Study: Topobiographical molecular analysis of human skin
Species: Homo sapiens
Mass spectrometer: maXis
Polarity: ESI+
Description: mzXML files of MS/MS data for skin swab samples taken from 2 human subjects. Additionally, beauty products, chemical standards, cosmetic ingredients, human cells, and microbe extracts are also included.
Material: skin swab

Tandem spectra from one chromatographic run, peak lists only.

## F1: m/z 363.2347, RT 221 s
mass=105.034;height=0.464
mass=125.093;height=0.366
mass=127.111;height=0.268
mass=135.056;height=0.268
mass=137.098;height=0.420
mass=139.045;height=0.259
mass=153.088;height=0.438
mass=155.106;height=0.857
mass=163.074;height=0.616
mass=164.077;height=0.679
mass=167.070;height=0.527
mass=171.103;height=0.241
mass=185.083;height=0.794
mass=192.091;height=0.366
mass=195.099;height=0.696
mass=201.093;height=0.919
mass=210.101;height=0.259
mass=211.062;height=0.295
mass=218.149;height=0.241
mass=223.123;height=0.241
mass=227.118;height=0.241
mass=228.119;height=0.277
mass=229.073;height=0.527
mass=247.079;height=0.393
mass=265.091;height=0.402
mass=266.122;height=0.250
mass=268.114;height=0.250
mass=275.221;height=0.232
mass=277.132;height=0.339
mass=278.143;height=1.000
mass=291.194;height=0.473
mass=327.199;height=0.330
mass=343.205;height=0.402
mass=345.227;height=0.411
mass=361.158;height=0.464
mass=361.202;height=0.348

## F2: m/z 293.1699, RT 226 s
mass=95.087;height=0.070
mass=97.060;height=0.054
mass=105.033;height=0.054
mass=107.088;height=0.054
mass=109.102;height=0.102
mass=123.080;height=0.109
mass=125.061;height=0.116
mass=127.078;height=0.059
mass=127.111;height=0.061
mass=129.089;height=0.088
mass=133.104;height=0.054
mass=147.121;height=0.057
mass=155.104;height=0.057
mass=170.036;height=0.057
mass=175.144;height=0.095
mass=181.112;height=0.057
mass=193.158;height=0.170
mass=197.994;height=0.073
mass=198.137;height=0.054
mass=199.147;height=0.068
mass=201.165;height=0.134
mass=204.122;height=0.052
mass=207.137;height=0.068
mass=209.115;height=0.200
mass=211.071;height=0.063
mass=211.171;height=0.079
mass=217.156;height=0.052
mass=233.190;height=0.095
mass=236.083;height=0.059
mass=237.091;height=0.084
mass=251.012;height=0.054
mass=275.144;height=0.102
mass=275.198;height=0.113
mass=276.202;height=0.057
mass=291.154;height=0.061
mass=293.171;height=1.000

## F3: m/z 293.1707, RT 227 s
mass=109.099;height=0.064
mass=119.085;height=0.071
mass=123.079;height=0.080
mass=124.047;height=0.067
mass=125.060;height=0.064
mass=127.114;height=0.147
mass=131.049;height=0.100
mass=135.118;height=0.073
mass=137.094;height=0.062
mass=149.096;height=0.076
mass=151.070;height=0.131
mass=155.101;height=0.260
mass=163.149;height=0.060
mass=165.090;height=0.062
mass=165.125;height=0.116
mass=177.129;height=0.073
mass=181.121;height=0.091
mass=183.137;height=0.080
mass=189.126;height=0.147
mass=191.102;height=0.102
mass=193.160;height=0.107
mass=195.134;height=0.067
mass=199.074;height=0.076
mass=207.137;height=0.084
mass=209.116;height=0.702
mass=210.122;height=0.113
mass=214.107;height=0.064
mass=221.157;height=0.067
mass=235.168;height=0.082
mass=253.123;height=0.080
mass=257.184;height=0.109
mass=259.168;height=0.087
mass=275.200;height=0.089
mass=277.176;height=0.202
mass=291.157;height=0.229
mass=293.172;height=1.000

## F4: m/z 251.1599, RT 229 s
mass=78.010;height=0.036
mass=105.035;height=0.045
mass=107.084;height=0.039
mass=123.082;height=0.037
mass=123.115;height=0.040
mass=127.109;height=0.034
mass=128.119;height=0.037
mass=133.061;height=0.032
mass=134.069;height=0.045
mass=138.046;height=0.045
mass=139.074;height=0.081
mass=141.090;height=0.044
mass=144.956;height=0.039
mass=145.100;height=0.037
mass=155.108;height=0.039
mass=159.112;height=0.034
mass=161.061;height=0.037
mass=163.071;height=0.034
mass=165.011;height=0.037
mass=165.096;height=0.039
mass=170.065;height=0.034
mass=182.080;height=0.040
mass=185.083;height=0.034
mass=189.061;height=0.034
mass=189.169;height=0.037
mass=193.098;height=0.040
mass=196.096;height=0.040
mass=207.073;height=0.045
mass=212.046;height=0.037
mass=223.119;height=0.036
mass=230.119;height=0.036
mass=232.144;height=0.044
mass=233.151;height=0.076
mass=235.135;height=0.044
mass=249.149;height=0.103
mass=251.160;height=1.000

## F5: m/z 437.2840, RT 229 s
mass=105.070;height=0.053
mass=109.098;height=0.053
mass=133.065;height=0.053
mass=135.082;height=0.062
mass=135.121;height=0.058
mass=165.059;height=0.051
mass=165.126;height=0.053
mass=187.038;height=0.060
mass=187.074;height=0.055
mass=195.101;height=0.058
mass=197.111;height=0.055
mass=220.171;height=0.060
mass=226.742;height=0.058
mass=233.033;height=0.053
mass=235.147;height=0.053
mass=238.153;height=0.067
mass=252.166;height=0.055
mass=253.146;height=0.051
mass=254.089;height=0.062
mass=255.095;height=0.058
mass=257.150;height=0.053
mass=257.179;height=0.055
mass=265.123;height=0.055
mass=267.154;height=0.083
mass=274.151;height=0.062
mass=299.199;height=0.051
mass=305.109;height=0.051
mass=308.179;height=0.053
mass=351.093;height=0.058
mass=359.177;height=0.053
mass=417.095;height=0.053
mass=421.210;height=0.053
mass=434.306;height=0.055
mass=435.235;height=0.383
mass=435.269;height=0.272
mass=437.284;height=1.000

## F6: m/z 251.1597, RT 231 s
mass=99.081;height=0.035
mass=105.033;height=0.036
mass=135.091;height=0.032
mass=137.057;height=0.035
mass=145.016;height=0.029
mass=148.121;height=0.032
mass=160.995;height=0.039
mass=167.035;height=0.035
mass=175.119;height=0.033
mass=176.107;height=0.030
mass=190.058;height=0.029
mass=213.168;height=0.030
mass=215.142;height=0.026
mass=217.072;height=0.029
mass=222.101;height=0.061
mass=227.086;height=0.045
mass=230.110;height=0.033
mass=233.145;height=0.033
mass=235.134;height=0.035
mass=240.114;height=0.035
mass=249.110;height=0.033
mass=249.146;height=0.211
mass=251.162;height=1.000

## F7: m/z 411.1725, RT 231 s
mass=94.074;height=0.062
mass=99.047;height=0.045
mass=107.085;height=0.047
mass=112.083;height=0.045
mass=119.086;height=0.051
mass=123.039;height=0.045
mass=143.112;height=0.049
mass=161.099;height=0.045
mass=164.037;height=0.049
mass=168.105;height=0.045
mass=179.003;height=0.068
mass=189.075;height=0.045
mass=191.106;height=0.045
mass=197.108;height=0.051
mass=203.128;height=0.074
mass=205.058;height=0.045
mass=209.121;height=0.051
mass=209.152;height=0.072
mass=215.021;height=0.045
mass=217.083;height=1.000
mass=218.087;height=0.162
mass=247.166;height=0.051
mass=257.105;height=0.051
mass=267.164;height=0.049
mass=270.165;height=0.049
mass=279.167;height=0.068
mass=296.204;height=0.047
mass=297.112;height=0.049
mass=351.137;height=0.064
mass=359.212;height=0.047
mass=374.223;height=0.082
mass=375.213;height=0.049
mass=375.265;height=0.047
mass=379.247;height=0.051
mass=408.672;height=0.049
mass=409.256;height=0.102

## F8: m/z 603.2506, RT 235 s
mass=95.046;height=0.098
mass=105.035;height=0.090
mass=111.076;height=0.090
mass=127.070;height=0.113
mass=128.040;height=0.098
mass=136.035;height=0.113
mass=143.083;height=0.094
mass=150.082;height=0.102
mass=163.073;height=0.109
mass=200.120;height=0.102
mass=209.152;height=0.139
mass=217.125;height=0.117
mass=227.170;height=0.094
mass=230.152;height=0.105
mass=233.029;height=0.098
mass=253.140;height=0.094
mass=261.105;height=0.203
mass=264.092;height=0.105
mass=267.157;height=0.090
mass=275.151;height=0.094
mass=293.163;height=0.094
mass=295.151;height=0.094
mass=296.184;height=0.113
mass=299.099;height=0.098
mass=307.669;height=0.102
mass=335.180;height=0.147
mass=365.135;height=1.000
mass=366.140;height=0.154
mass=367.139;height=0.143
mass=367.219;height=0.094
mass=385.116;height=0.090
mass=387.152;height=0.105
mass=449.274;height=0.102
mass=514.924;height=0.105
mass=585.278;height=0.105
mass=601.320;height=0.132

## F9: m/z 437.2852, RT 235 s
mass=107.050;height=0.032
mass=107.084;height=0.034
mass=109.100;height=0.037
mass=113.060;height=0.032
mass=117.069;height=0.036
mass=121.065;height=0.039
mass=139.076;height=0.036
mass=164.108;height=0.034
mass=165.085;height=0.048
mass=167.067;height=0.048
mass=181.088;height=0.034
mass=181.128;height=0.036
mass=189.132;height=0.037
mass=205.833;height=0.040
mass=217.140;height=0.062
mass=226.143;height=0.037
mass=235.168;height=0.034
mass=249.967;height=0.039
mass=253.180;height=0.045
mass=259.163;height=0.034
mass=262.112;height=0.034
mass=267.158;height=0.040
mass=281.177;height=0.057
mass=308.144;height=0.039
mass=317.182;height=0.036
mass=321.231;height=0.036
mass=324.224;height=0.034
mass=331.199;height=0.037
mass=349.184;height=0.036
mass=354.218;height=0.039
mass=360.683;height=0.036
mass=403.236;height=0.034
mass=419.168;height=0.034
mass=435.237;height=0.241
mass=435.274;height=0.263
mass=437.287;height=1.000

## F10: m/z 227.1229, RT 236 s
mass=95.085;height=0.046
mass=105.033;height=0.090
mass=109.100;height=0.077
mass=123.042;height=0.042
mass=123.079;height=0.082
mass=127.068;height=0.044
mass=127.113;height=0.088
mass=133.101;height=0.122
mass=135.079;height=0.044
mass=135.121;height=0.055
mass=149.060;height=0.139
mass=149.127;height=0.042
mass=151.110;height=0.130
mass=153.073;height=0.046
mass=153.098;height=0.042
mass=154.155;height=0.044
mass=155.104;height=0.044
mass=157.109;height=0.046
mass=161.033;height=0.051
mass=172.062;height=0.044
mass=181.123;height=0.060
mass=184.948;height=0.048
mass=185.067;height=0.046
mass=186.055;height=0.060
mass=189.128;height=0.064
mass=195.056;height=0.053
mass=198.125;height=0.051
mass=207.134;height=0.084
mass=208.100;height=0.044
mass=209.157;height=0.177
mass=210.111;height=0.046
mass=211.109;height=0.044
mass=224.940;height=0.046
mass=225.111;height=0.101
mass=225.145;height=0.091
mass=227.125;height=1.000

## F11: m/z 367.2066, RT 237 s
mass=105.031;height=0.038
mass=107.085;height=0.043
mass=129.052;height=0.040
mass=143.090;height=0.042
mass=147.065;height=0.038
mass=164.075;height=0.045
mass=167.110;height=0.047
mass=169.102;height=0.042
mass=189.080;height=0.038
mass=205.121;height=0.038
mass=209.109;height=0.038
mass=217.125;height=0.051
mass=219.145;height=0.045
mass=221.107;height=0.043
mass=223.092;height=0.040
mass=231.115;height=0.045
mass=234.071;height=0.040
mass=239.059;height=0.042
mass=242.087;height=0.040
mass=243.097;height=0.058
mass=255.098;height=0.045
mass=259.169;height=0.051
mass=261.128;height=0.052
mass=275.218;height=0.043
mass=277.219;height=0.076
mass=287.161;height=0.043
mass=290.185;height=0.052
mass=312.209;height=0.040
mass=315.188;height=0.040
mass=331.239;height=0.047
mass=349.199;height=0.074
mass=349.238;height=0.042
mass=364.239;height=0.040
mass=365.135;height=1.000
mass=365.225;height=0.103
mass=367.210;height=0.309

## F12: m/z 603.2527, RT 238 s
mass=102.041;height=0.033
mass=142.084;height=0.034
mass=160.990;height=0.087
mass=177.052;height=0.031
mass=187.117;height=0.036
mass=189.124;height=0.032
mass=191.070;height=0.036
mass=207.119;height=0.032
mass=216.127;height=0.036
mass=227.017;height=0.033
mass=229.013;height=0.034
mass=241.073;height=0.032
mass=254.149;height=0.033
mass=260.143;height=0.031
mass=261.109;height=0.377
mass=262.112;height=0.056
mass=265.153;height=0.034
mass=308.151;height=0.031
mass=331.203;height=0.032
mass=352.174;height=0.031
mass=363.181;height=0.038
mass=365.135;height=1.000
mass=366.137;height=0.264
mass=367.109;height=0.063
mass=367.194;height=0.051
mass=367.938;height=0.033
mass=385.116;height=0.074
mass=441.236;height=0.033
mass=444.470;height=0.037
mass=488.177;height=0.036
mass=519.714;height=0.042
mass=587.339;height=0.033

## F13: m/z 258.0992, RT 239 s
mass=105.033;height=0.476
mass=106.036;height=0.046
mass=160.989;height=0.037
mass=163.075;height=1.000
mass=164.078;height=0.100
mass=179.000;height=0.035
mass=239.128;height=0.354
mass=240.130;height=0.119
mass=258.100;height=0.374

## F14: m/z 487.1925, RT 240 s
mass=105.066;height=0.070
mass=125.095;height=0.066
mass=133.062;height=0.109
mass=143.110;height=0.061
mass=146.034;height=0.090
mass=147.081;height=0.063
mass=163.077;height=0.063
mass=178.060;height=0.194
mass=205.069;height=0.066
mass=221.066;height=0.066
mass=227.127;height=0.066
mass=230.056;height=0.080
mass=239.148;height=0.063
mass=249.141;height=0.138
mass=251.162;height=0.099
mass=257.086;height=0.063
mass=261.109;height=0.318
mass=261.147;height=0.066
mass=262.111;height=0.080
mass=263.081;height=0.085
mass=288.147;height=0.063
mass=290.125;height=0.061
mass=292.146;height=0.061
mass=295.150;height=0.061
mass=295.196;height=0.095
mass=297.052;height=0.066
mass=325.142;height=1.000
mass=326.148;height=0.219
mass=327.144;height=0.080
mass=351.218;height=0.080
mass=353.156;height=0.070
mass=371.256;height=0.109
mass=455.245;height=0.080
mass=467.314;height=0.087
mass=485.232;height=0.522
mass=487.195;height=0.068

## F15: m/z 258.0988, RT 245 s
mass=105.032;height=0.352
mass=106.035;height=0.050
mass=117.091;height=0.194
mass=118.093;height=0.036
mass=123.043;height=0.057
mass=160.991;height=0.040
mass=163.074;height=1.000
mass=164.078;height=0.181
mass=165.081;height=0.032
mass=178.998;height=0.057
mass=197.015;height=0.032
mass=239.127;height=0.799
mass=240.131;height=0.308
mass=258.101;height=0.281

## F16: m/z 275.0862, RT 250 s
mass=97.063;height=0.078
mass=105.072;height=0.078
mass=129.071;height=0.082
mass=131.077;height=0.071
mass=135.108;height=0.095
mass=136.047;height=0.102
mass=149.065;height=0.088
mass=151.117;height=0.085
mass=155.055;height=0.071
mass=155.083;height=0.088
mass=161.099;height=0.082
mass=168.069;height=0.075
mass=187.163;height=0.085
mass=189.053;height=0.082
mass=191.106;height=0.082
mass=201.094;height=0.099
mass=202.094;height=0.078
mass=203.110;height=0.071
mass=203.141;height=0.082
mass=209.109;height=0.078
mass=220.044;height=0.088
mass=221.068;height=0.085
mass=229.143;height=0.078
mass=230.122;height=0.095
mass=231.097;height=0.075
mass=233.117;height=0.082
mass=243.121;height=0.082
mass=243.162;height=0.071
mass=255.133;height=0.092
mass=257.168;height=0.095
mass=258.137;height=0.078
mass=263.076;height=0.095
mass=264.118;height=0.085
mass=267.145;height=0.085
mass=268.153;height=0.099
mass=275.088;height=1.000

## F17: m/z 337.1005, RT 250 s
mass=91.052;height=0.049
mass=95.085;height=0.090
mass=99.041;height=0.049
mass=105.031;height=0.069
mass=105.069;height=0.047
mass=119.084;height=0.056
mass=120.081;height=0.051
mass=127.113;height=0.066
mass=153.105;height=0.049
mass=161.096;height=0.047
mass=161.134;height=0.058
mass=167.073;height=0.069
mass=182.079;height=0.049
mass=195.065;height=0.056
mass=207.136;height=0.090
mass=212.136;height=0.049
mass=220.091;height=0.054
mass=223.181;height=0.047
mass=227.089;height=0.045
mass=238.122;height=0.058
mass=239.127;height=0.051
mass=245.094;height=0.045
mass=251.141;height=0.049
mass=253.010;height=0.045
mass=257.163;height=0.049
mass=283.174;height=0.051
mass=285.185;height=0.056
mass=289.181;height=0.045
mass=296.088;height=0.054
mass=299.207;height=0.056
mass=301.210;height=0.054
mass=313.158;height=0.051
mass=316.092;height=0.056
mass=335.180;height=0.135
mass=335.219;height=0.285
mass=337.103;height=1.000

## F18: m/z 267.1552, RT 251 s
mass=107.088;height=0.073
mass=109.102;height=0.051
mass=117.067;height=0.051
mass=118.091;height=0.062
mass=125.095;height=0.054
mass=133.099;height=0.054
mass=137.092;height=0.054
mass=139.043;height=0.057
mass=143.106;height=0.076
mass=144.987;height=0.084
mass=149.097;height=0.059
mass=158.070;height=0.051
mass=159.074;height=0.059
mass=161.129;height=0.051
mass=163.142;height=0.057
mass=167.067;height=0.067
mass=169.122;height=0.057
mass=187.109;height=0.084
mass=189.099;height=0.054
mass=193.159;height=0.051
mass=195.018;height=0.067
mass=195.142;height=0.054
mass=201.092;height=0.057
mass=203.149;height=0.054
mass=209.115;height=0.040
mass=230.089;height=0.051
mass=231.133;height=0.059
mass=233.154;height=0.046
mass=245.078;height=0.051
mass=249.099;height=0.092
mass=249.147;height=0.092
mass=250.209;height=0.059
mass=265.134;height=0.205
mass=267.156;height=1.000

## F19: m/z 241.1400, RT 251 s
mass=95.089;height=0.070
mass=105.034;height=0.603
mass=105.070;height=0.060
mass=106.039;height=0.161
mass=109.100;height=0.065
mass=119.089;height=0.051
mass=121.065;height=0.067
mass=122.106;height=0.055
mass=123.114;height=0.055
mass=135.116;height=0.053
mass=139.112;height=0.053
mass=151.007;height=0.053
mass=158.062;height=0.058
mass=159.034;height=0.060
mass=163.073;height=1.000
mass=164.079;height=0.065
mass=164.983;height=0.058
mass=167.065;height=0.065
mass=180.062;height=0.055
mass=184.108;height=0.063
mass=193.093;height=0.060
mass=200.109;height=0.060
mass=206.110;height=0.060
mass=207.142;height=0.060
mass=212.142;height=0.055
mass=213.110;height=0.055
mass=215.056;height=0.063
mass=217.096;height=0.063
mass=221.116;height=0.053
mass=222.119;height=0.053
mass=222.149;height=0.133
mass=225.148;height=0.063
mass=228.100;height=0.067
mass=239.105;height=0.058
mass=239.130;height=0.053
mass=241.139;height=0.137

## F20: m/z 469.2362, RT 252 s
mass=111.083;height=0.073
mass=121.100;height=0.073
mass=123.078;height=0.077
mass=143.088;height=0.093
mass=147.121;height=0.073
mass=151.112;height=0.073
mass=165.136;height=0.073
mass=173.127;height=0.097
mass=175.076;height=0.097
mass=187.114;height=0.080
mass=191.040;height=0.077
mass=221.136;height=0.093
mass=225.056;height=0.080
mass=237.142;height=0.083
mass=245.106;height=0.077
mass=247.174;height=0.083
mass=254.143;height=0.083
mass=259.095;height=0.083
mass=261.113;height=0.197
mass=276.149;height=0.080
mass=292.075;height=0.080
mass=295.069;height=0.077
mass=335.184;height=0.077
mass=352.174;height=0.077
mass=396.201;height=0.077
mass=405.167;height=0.077
mass=417.257;height=0.083
mass=433.268;height=0.107
mass=435.227;height=0.160
mass=435.266;height=0.087
mass=441.165;height=0.083
mass=451.306;height=0.097
mass=453.290;height=0.110
mass=466.284;height=0.077
mass=467.269;height=0.207
mass=469.240;height=1.000

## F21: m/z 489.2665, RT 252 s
mass=93.068;height=0.125
mass=95.048;height=0.165
mass=95.083;height=0.123
mass=121.100;height=0.229
mass=125.097;height=0.096
mass=145.102;height=0.152
mass=163.111;height=0.192
mass=164.110;height=0.083
mass=171.095;height=0.120
mass=173.097;height=0.128
mass=175.112;height=0.152
mass=227.129;height=0.728
mass=233.073;height=0.099
mass=245.136;height=0.205
mass=250.143;height=0.083
mass=261.107;height=0.101
mass=265.142;height=0.539
mass=283.151;height=0.595
mass=284.157;height=0.128
mass=285.161;height=0.131
mass=295.151;height=0.128
mass=301.162;height=0.240
mass=355.172;height=0.219
mass=407.234;height=0.139
mass=407.298;height=0.101
mass=435.235;height=0.400
mass=437.281;height=0.083
mass=451.263;height=0.147
mass=453.246;height=0.552
mass=454.255;height=0.099
mass=455.218;height=0.083
mass=469.235;height=0.160
mass=471.255;height=1.000
mass=472.260;height=0.320
mass=473.268;height=0.128
mass=487.222;height=0.093

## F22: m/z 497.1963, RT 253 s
mass=97.066;height=0.054
mass=117.069;height=0.084
mass=121.063;height=0.056
mass=131.029;height=0.054
mass=139.117;height=0.052
mass=143.109;height=0.084
mass=145.099;height=0.065
mass=163.073;height=0.054
mass=175.115;height=0.096
mass=196.127;height=0.056
mass=206.164;height=0.056
mass=209.118;height=0.090
mass=239.128;height=0.094
mass=254.133;height=0.061
mass=259.092;height=0.741
mass=260.097;height=0.213
mass=261.108;height=1.000
mass=262.114;height=0.140
mass=281.180;height=0.063
mass=284.161;height=0.052
mass=314.239;height=0.052
mass=323.194;height=0.088
mass=326.063;height=0.054
mass=337.103;height=0.052
mass=338.093;height=0.054
mass=437.174;height=0.075
mass=439.153;height=0.077
mass=439.200;height=0.052
mass=459.312;height=0.103
mass=461.283;height=0.088
mass=461.325;height=0.073
mass=479.328;height=0.071
mass=495.222;height=0.113
mass=495.242;height=0.113
mass=495.288;height=0.082
mass=497.196;height=0.580

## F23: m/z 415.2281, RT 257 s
mass=97.098;height=0.020
mass=121.999;height=0.018
mass=123.042;height=0.015
mass=125.096;height=0.072
mass=157.081;height=0.016
mass=171.101;height=0.186
mass=189.111;height=0.101
mass=198.019;height=0.016
mass=225.111;height=0.023
mass=227.071;height=0.020
mass=227.127;height=0.325
mass=228.128;height=0.089
mass=229.132;height=0.023
mass=235.135;height=0.037
mass=239.128;height=0.015
mass=241.141;height=0.021
mass=245.138;height=0.037
mass=245.184;height=0.015
mass=261.104;height=0.067
mass=262.131;height=0.016
mass=271.202;height=0.015
mass=284.352;height=0.021
mass=288.153;height=0.016
mass=319.178;height=0.016
mass=333.170;height=0.016
mass=335.136;height=0.017
mass=361.236;height=0.032
mass=364.256;height=0.017
mass=379.242;height=0.028
mass=380.256;height=0.021
mass=381.222;height=0.040
mass=387.139;height=0.019
mass=397.223;height=0.160
mass=398.226;height=0.056
mass=399.236;height=0.033
mass=415.232;height=1.000

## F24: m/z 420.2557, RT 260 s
mass=107.054;height=0.106
mass=107.083;height=0.110
mass=121.100;height=0.102
mass=125.097;height=0.114
mass=139.041;height=0.102
mass=139.116;height=0.114
mass=152.116;height=0.102
mass=153.090;height=0.127
mass=159.024;height=0.110
mass=177.169;height=0.102
mass=184.073;height=0.102
mass=195.135;height=0.106
mass=211.124;height=0.143
mass=213.112;height=0.167
mass=215.130;height=0.151
mass=223.137;height=0.122
mass=225.141;height=0.110
mass=227.126;height=0.653
mass=228.128;height=0.220
mass=229.140;height=0.163
mass=231.134;height=0.122
mass=241.143;height=0.122
mass=245.136;height=0.204
mass=261.106;height=0.155
mass=263.127;height=0.208
mass=264.167;height=0.106
mass=265.144;height=0.106
mass=338.110;height=0.106
mass=342.220;height=0.106
mass=369.228;height=0.139
mass=376.133;height=0.106
mass=385.221;height=1.000
mass=386.223;height=0.224
mass=387.233;height=0.171
mass=403.273;height=0.118
mass=418.226;height=0.106

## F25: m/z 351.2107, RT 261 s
mass=113.058;height=0.048
mass=123.079;height=0.041
mass=128.058;height=0.043
mass=135.114;height=0.045
mass=139.111;height=0.050
mass=145.102;height=0.043
mass=149.093;height=0.050
mass=150.099;height=0.045
mass=151.102;height=0.048
mass=152.076;height=0.050
mass=155.109;height=0.056
mass=157.119;height=0.043
mass=159.109;height=0.041
mass=161.101;height=0.058
mass=161.134;height=0.050
mass=165.092;height=0.045
mass=167.104;height=0.043
mass=171.119;height=0.048
mass=177.126;height=0.050
mass=193.124;height=0.056
mass=197.013;height=0.050
mass=209.118;height=0.045
mass=219.095;height=0.050
mass=229.077;height=0.048
mass=241.120;height=0.045
mass=277.210;height=0.045
mass=279.070;height=0.043
mass=289.172;height=0.045
mass=303.184;height=0.058
mass=307.202;height=0.076
mass=317.200;height=0.050
mass=318.181;height=0.048
mass=332.188;height=0.062
mass=335.187;height=0.056
mass=349.195;height=0.091
mass=351.211;height=1.000

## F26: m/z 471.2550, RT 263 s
mass=83.024;height=0.107
mass=99.043;height=0.115
mass=102.064;height=0.144
mass=109.065;height=0.165
mass=117.071;height=0.185
mass=119.090;height=0.115
mass=135.116;height=0.296
mass=184.003;height=0.111
mass=203.062;height=0.111
mass=209.117;height=0.395
mass=209.149;height=0.177
mass=227.125;height=0.337
mass=228.130;height=0.107
mass=231.114;height=0.148
mass=239.142;height=0.156
mass=247.125;height=0.111
mass=249.191;height=0.115
mass=259.102;height=0.115
mass=261.107;height=0.399
mass=269.108;height=0.119
mass=283.152;height=0.128
mass=287.179;height=0.111
mass=313.204;height=0.107
mass=317.180;height=0.115
mass=337.105;height=0.115
mass=349.232;height=0.165
mass=355.161;height=0.115
mass=377.221;height=0.119
mass=436.237;height=0.132
mass=439.233;height=0.247
mass=453.200;height=0.123
mass=453.250;height=0.695
mass=454.242;height=0.132
mass=468.295;height=0.140
mass=469.269;height=0.218
mass=471.256;height=1.000

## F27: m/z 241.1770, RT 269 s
mass=95.050;height=0.089
mass=105.034;height=0.684
mass=106.038;height=0.117
mass=107.035;height=0.093
mass=107.087;height=0.101
mass=109.065;height=0.077
mass=110.099;height=0.077
mass=113.060;height=0.089
mass=123.044;height=0.146
mass=123.078;height=0.150
mass=125.061;height=0.097
mass=125.094;height=0.198
mass=126.142;height=0.089
mass=128.063;height=0.105
mass=129.068;height=0.105
mass=141.093;height=0.093
mass=143.109;height=0.085
mass=161.089;height=0.101
mass=163.075;height=1.000
mass=164.077;height=0.235
mass=169.058;height=0.089
mass=169.122;height=0.089
mass=174.068;height=0.093
mass=175.105;height=0.101
mass=176.004;height=0.085
mass=187.085;height=0.093
mass=190.181;height=0.089
mass=191.021;height=0.125
mass=195.095;height=0.109
mass=196.105;height=0.093
mass=198.095;height=0.093
mass=207.135;height=0.085
mass=209.151;height=0.081
mass=219.111;height=0.105
mass=230.083;height=0.081
mass=235.089;height=0.093

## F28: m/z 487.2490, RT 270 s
mass=92.056;height=0.075
mass=115.039;height=0.075
mass=125.094;height=0.148
mass=127.108;height=0.111
mass=133.099;height=0.111
mass=147.048;height=0.130
mass=179.106;height=0.075
mass=195.098;height=0.081
mass=225.111;height=0.078
mass=227.126;height=0.886
mass=228.128;height=0.163
mass=229.132;height=0.111
mass=230.137;height=0.075
mass=235.097;height=0.087
mass=235.165;height=0.075
mass=241.101;height=0.084
mass=245.137;height=0.512
mass=251.166;height=0.078
mass=261.106;height=0.123
mass=277.176;height=0.120
mass=280.038;height=0.078
mass=299.149;height=0.383
mass=300.150;height=0.102
mass=314.180;height=0.081
mass=317.147;height=0.078
mass=333.174;height=0.081
mass=349.173;height=0.133
mass=365.198;height=0.298
mass=366.203;height=0.090
mass=426.182;height=0.081
mass=437.247;height=0.081
mass=451.234;height=0.220
mass=455.267;height=0.087
mass=469.243;height=1.000
mass=470.245;height=0.376
mass=485.319;height=0.105

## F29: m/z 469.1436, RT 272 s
mass=105.072;height=0.010
mass=107.084;height=0.014
mass=119.087;height=0.009
mass=137.130;height=0.014
mass=149.059;height=0.011
mass=149.105;height=0.009
mass=155.105;height=0.009
mass=163.134;height=0.009
mass=167.099;height=0.009
mass=197.133;height=0.009
mass=201.162;height=0.009
mass=209.155;height=0.009
mass=227.126;height=0.012
mass=227.176;height=0.010
mass=233.078;height=0.023
mass=261.106;height=0.024
mass=267.159;height=0.016
mass=273.114;height=0.009
mass=278.204;height=0.014
mass=283.156;height=0.013
mass=291.196;height=0.014
mass=311.177;height=0.021
mass=314.144;height=0.009
mass=321.185;height=0.012
mass=369.710;height=0.011
mass=380.204;height=0.012
mass=433.259;height=0.013
mass=435.261;height=0.021
mass=436.275;height=0.018
mass=451.252;height=0.011
mass=452.185;height=0.009
mass=453.248;height=0.013
mass=454.180;height=0.010
mass=466.246;height=0.018
mass=467.256;height=0.037
mass=469.147;height=1.000

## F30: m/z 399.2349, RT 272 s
mass=84.051;height=0.105
mass=99.047;height=0.202
mass=105.069;height=0.258
mass=113.057;height=0.157
mass=119.083;height=0.097
mass=123.040;height=0.097
mass=123.079;height=0.137
mass=125.097;height=0.149
mass=131.064;height=0.093
mass=141.130;height=0.093
mass=148.104;height=0.097
mass=155.003;height=0.093
mass=155.107;height=0.121
mass=157.104;height=0.097
mass=171.103;height=0.093
mass=173.119;height=0.125
mass=183.100;height=0.113
mass=183.135;height=0.093
mass=185.113;height=0.097
mass=193.122;height=0.254
mass=209.124;height=0.105
mass=211.132;height=0.637
mass=213.112;height=0.125
mass=227.129;height=0.238
mass=227.161;height=0.125
mass=250.118;height=0.097
mass=283.150;height=0.169
mass=297.204;height=0.097
mass=337.099;height=0.125
mass=349.244;height=0.097
mass=360.264;height=0.109
mass=361.232;height=0.153
mass=365.231;height=0.238
mass=367.195;height=0.097
mass=397.187;height=0.137
mass=399.237;height=1.000
